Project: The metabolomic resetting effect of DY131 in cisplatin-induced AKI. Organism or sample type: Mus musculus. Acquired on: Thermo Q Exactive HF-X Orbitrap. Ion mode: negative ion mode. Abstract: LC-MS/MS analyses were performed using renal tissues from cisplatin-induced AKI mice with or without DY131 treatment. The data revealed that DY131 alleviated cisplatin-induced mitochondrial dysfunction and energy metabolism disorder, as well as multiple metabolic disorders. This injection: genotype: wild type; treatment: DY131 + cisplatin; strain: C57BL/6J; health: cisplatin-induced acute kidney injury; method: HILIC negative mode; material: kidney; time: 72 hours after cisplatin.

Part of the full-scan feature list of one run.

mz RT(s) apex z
108.044 664 1.8e4 -
211.108 664 1.7e4 -
162.939 665 4.4e4 -
227.201 665 2.7e4 -
194.081 665 1.7e4 -
186.932 666 1.5e4 -
163.017 667 4.2e4 -
233.154 667 3.8e4 -
169.061 667 3.0e4 -
168.065 667 2.6e4 -
160.039 667 2.2e4 -
328.184 668 2.8e4 -
99.005 669 9.8e4 -
119.975 669 8.6e4 -
93.008 669 3.8e4 -
192.066 669 2.0e4 -
124.006 670 2.4e5 -
166.983 670 1.3e5 -
134.972 671 7.3e4 -
168.102 671 3.6e4 -
170.081 671 2.7e4 -
172.097 671 1.8e4 -
141.937 672 3.4e4 -
132.867 672 2.1e4 -
227.004 673 2.7e4 -
239.999 674 2.3e4 -
160.060 674 1.5e4 -
194.081 674 1.5e4 -
201.024 675 2.7e4 -
237.091 675 2.7e4 -
180.041 675 2.6e4 -
197.993 676 6.5e4 -
185.081 676 3.0e4 -
244.961 676 2.7e4 -
181.009 676 2.6e4 -
94.725 676 2.0e4 -
191.055 677 2.9e4 -
211.108 677 2.6e4 -
164.071 677 2.3e4 -
120.015 678 1.3e5 -
77.968 678 4.2e4 -
80.964 678 3.7e4 -
182.988 678 3.0e4 -
133.049 678 2.4e4 -
243.062 679 3.3e4 -
156.997 680 1.6e5 -
235.181 680 3.2e4 -
170.081 680 2.3e4 -
78.918 681 4.6e4 -
118.040 681 3.4e4 -
313.164 681 2.9e4 -
267.073 682 8.0e4 -
254.960 682 5.6e4 -
239.999 684 3.1e4 -
391.286 684 2.0e4 -
84.008 685 3.2e4 -
165.055 686 4.8e4 -
94.029 686 4.3e4 -
164.034 686 3.2e4 -
128.900 686 2.2e4 -
92.024 688 2.7e4 -
135.030 689 9.2e4 -
201.024 691 3.5e4 -
211.108 691 2.6e4 -
253.092 691 1.8e4 -
185.154 692 3.4e4 -
176.034 693 3.5e4 -
182.081 694 1.8e4 -
159.008 695 4.0e4 -
192.066 696 2.4e4 -
253.217 696 2.3e4 -
295.085 698 2.7e4 -
194.081 698 2.2e4 -
310.174 699 3.2e4 -
138.939 700 5.2e4 -
164.034 700 3.3e4 -
95.235 700 2.0e4 -
91.029 701 3.3e4 -
165.055 702 4.4e4 -
181.034 702 2.1e4 -
169.061 703 2.1e4 -
308.187 705 3.1e4 -
133.049 705 2.4e4 -
160.039 705 1.6e4 -
185.081 706 3.1e4 -
391.287 708 1.9e4 -
267.090 714 3.9e4 -
142.050 715 6.2e4 -
172.097 715 2.2e4 -
